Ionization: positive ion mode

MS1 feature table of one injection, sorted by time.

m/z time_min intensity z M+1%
782.564 4.32 3.0e3 - -
349.106 4.34 4.0e3 - -
355.261 4.34 3.9e3 - -
918.307 4.34 3.8e3 - -
550.215 4.34 1.0e4 1 31
607.312 4.34 3.9e3 - -
199.184 4.35 8.0e3 - -
453.231 4.35 3.3e3 - -
262.236 4.35 1.3e4 - -
257.975 4.35 2.9e3 - -
412.320 4.38 5.0e3 - -
257.979 4.39 2.9e3 - -
226.215 4.39 3.2e3 - -
282.907 4.39 3.1e3 - -
219.899 4.39 2.9e3 - -
239.966 4.40 6.8e3 - -
323.082 4.40 2.9e3 - -
163.074 4.40 2.9e3 - -
303.169 4.41 5.0e3 - -
177.950 4.41 4.0e3 - -
302.162 4.41 3.5e3 - -
282.903 4.42 3.0e3 - -
218.974 4.42 2.9e3 - -
623.297 4.42 3.7e3 - -
799.760 4.43 2.9e3 - -
219.896 4.43 3.0e3 - -
786.601 4.46 3.2e3 - -
873.469 4.46 3.6e3 - -
761.590 4.46 3.4e3 - -
940.295 4.46 3.2e3 - -
906.784 4.47 4.0e3 - -
873.671 4.48 3.3e3 - -
379.294 4.50 3.5e3 - -
611.265 4.50 3.2e3 - -
241.981 4.51 2.1e4 - -
198.940 4.51 1.5e4 - -
316.055 4.51 1.5e4 - -
188.918 4.51 1.0e4 - -
231.907 4.51 8.5e3 - -
151.034 4.51 8.1e3 - -
229.143 4.51 3.4e3 - -
239.962 4.52 6.4e3 - -
603.537 4.53 3.2e3 - -
353.146 4.54 3.0e3 - -
181.121 4.54 3.4e3 - -
255.010 4.54 3.1e3 - -
357.279 4.55 1.9e4 1 22
219.896 4.55 2.9e3 - -
552.231 4.56 2.1e4 1 28
511.205 4.56 7.4e3 1 37
557.219 4.57 2.1e4 1 24
219.899 4.59 3.2e3 - -
786.599 4.59 3.4e3 - -
126.989 4.60 3.9e3 - -
287.173 4.61 6.3e3 - -
367.136 4.63 6.2e3 - -
273.955 4.64 3.2e3 - -
273.951 4.64 3.0e3 - -
250.177 4.65 1.2e4 1 13
657.229 4.65 5.1e3 - -
219.899 4.66 3.2e3 - -
301.074 4.67 4.6e3 - -
786.608 4.67 3.1e3 - -
126.989 4.68 4.0e3 - -
362.191 4.68 3.5e3 - -
219.896 4.68 3.3e3 - -
255.942 4.69 1.1e4 - -
90.526 4.69 4.2e3 - -
271.188 4.71 8.4e3 - -
231.904 4.71 5.7e3 - -
790.557 4.72 3.4e3 - -
223.063 4.72 3.2e3 - -
292.150 4.74 2.0e4 1 15
292.153 4.75 1.6e4 1 18
603.531 4.75 2.9e3 - -
255.010 4.76 3.7e3 - -
278.027 4.76 2.8e3 - -
298.039 4.77 3.3e3 - -
359.290 4.78 4.4e3 - -
236.999 4.79 5.5e3 - -
206.190 4.79 3.3e3 - -
249.918 4.79 3.0e3 - -
786.600 4.81 3.2e3 - -
657.230 4.81 3.0e3 - -
355.261 4.82 4.8e3 - -
373.271 4.82 2.9e3 - -
126.989 4.82 4.7e3 - -
353.156 4.83 9.2e3 - -
219.899 4.83 3.5e3 - -
282.903 4.84 3.5e3 - -
257.979 4.85 3.6e3 - -
218.974 4.86 3.0e3 - -
309.130 4.86 1.9e4 1 13
237.002 4.86 4.9e3 - -
365.277 4.87 6.6e3 - -
343.293 4.87 3.8e3 - -
255.942 4.87 1.1e4 - -
255.153 4.87 3.8e3 - -
593.333 4.89 1.2e4 - -
231.907 4.89 6.6e3 - -
285.290 4.89 3.4e3 - -
790.555 4.89 3.1e3 - -
350.139 4.90 3.6e3 - -
316.142 4.90 3.4e3 - -
171.138 4.90 3.4e3 - -
370.203 4.90 2.9e3 - -
301.285 4.92 3.9e3 - -
219.896 4.92 3.4e3 - -
282.903 4.92 3.6e3 - -
273.951 4.92 3.2e3 - -
603.530 4.93 3.2e3 - -
257.975 4.93 3.5e3 - -
318.298 4.93 3.3e3 - -
593.332 4.97 2.0e4 1 33
344.218 4.97 7.2e3 - -
231.910 4.97 5.9e3 - -
316.144 4.97 5.6e3 2 42
631.276 4.97 3.2e3 - -
615.311 4.97 3.1e3 - -
616.426 4.97 2.4e4 - -
614.180 4.97 1.9e4 1 39
700.129 4.97 8.1e3 1 42
684.162 4.97 7.8e3 1 35
357.084 4.97 6.8e3 2 47
557.164 4.97 3.3e3 - -
273.958 4.97 3.2e3 - -
336.570 4.98 4.3e3 2 40
348.078 4.98 5.8e3 - -
245.077 4.98 5.3e3 - -
288.291 4.99 1.1e4 1 17
385.304 4.99 6.0e3 - -
149.022 4.99 2.8e3 - -
219.899 5.00 3.3e3 - -
316.056 5.01 1.4e4 - -
318.877 5.01 1.3e4 - -
188.918 5.01 1.2e4 - -
231.908 5.01 8.0e3 - -
273.956 5.01 6.2e3 - -
100.111 5.01 4.8e3 - -
216.950 5.01 3.6e3 - -
167.012 5.02 1.8e4 - -
158.960 5.02 1.2e4 - -
272.933 5.02 8.2e3 - -
167.548 5.02 4.3e3 - -
256.954 5.02 3.7e3 - -
254.246 5.03 7.4e3 - -
236.999 5.03 4.9e3 - -
298.039 5.03 2.8e3 - -
272.257 5.03 1.0e4 - -
260.238 5.03 3.6e3 - -
177.951 5.04 4.1e3 - -
257.979 5.04 3.0e3 - -
56.966 5.05 2.9e3 - -
255.945 5.06 1.3e4 - -
82.014 5.06 6.3e3 - -
761.588 5.06 3.2e3 - -
229.139 5.07 3.4e3 - -
282.903 5.07 3.7e3 - -
272.936 5.08 7.8e3 - -
110.008 5.09 1.5e4 - -
443.235 5.09 3.9e3 - -
215.158 5.11 2.0e4 - -
491.228 5.11 1.8e4 1 24
537.204 5.11 9.3e3 1 22
257.979 5.11 3.1e3 - -
318.106 5.11 9.0e3 1 15
535.206 5.11 8.2e3 1 27
185.113 5.13 7.0e3 - -
254.246 5.14 9.1e3 - -
255.010 5.14 3.2e3 - -
357.276 5.15 3.9e3 - -
214.251 5.16 1.1e4 - -
219.896 5.16 3.6e3 - -
348.988 5.16 6.6e3 - -
350.985 5.16 6.5e3 - -
329.003 5.17 3.6e3 - -
327.008 5.17 3.4e3 - -
231.907 5.17 6.0e3 - -
126.989 5.17 5.0e3 - -
168.024 5.17 3.8e3 - -
327.003 5.17 3.0e3 - -
208.943 5.18 6.7e3 - -
327.179 5.19 4.4e3 - -
255.945 5.19 1.2e4 - -
419.242 5.19 7.9e3 1 22
256.299 5.19 7.0e3 - -
199.187 5.19 5.6e3 - -
289.104 5.20 4.3e3 - -
282.903 5.20 4.2e3 - -
147.035 5.20 4.1e3 - -
272.933 5.22 8.3e3 - -
228.267 5.22 6.2e3 - -
417.262 5.22 3.8e3 - -
344.280 5.23 4.7e3 - -
231.904 5.23 5.9e3 - -
218.151 5.24 5.4e3 - -
169.045 5.24 2.9e3 - -
257.975 5.24 3.5e3 - -
125.085 5.25 2.8e3 - -
167.551 5.25 3.3e3 - -
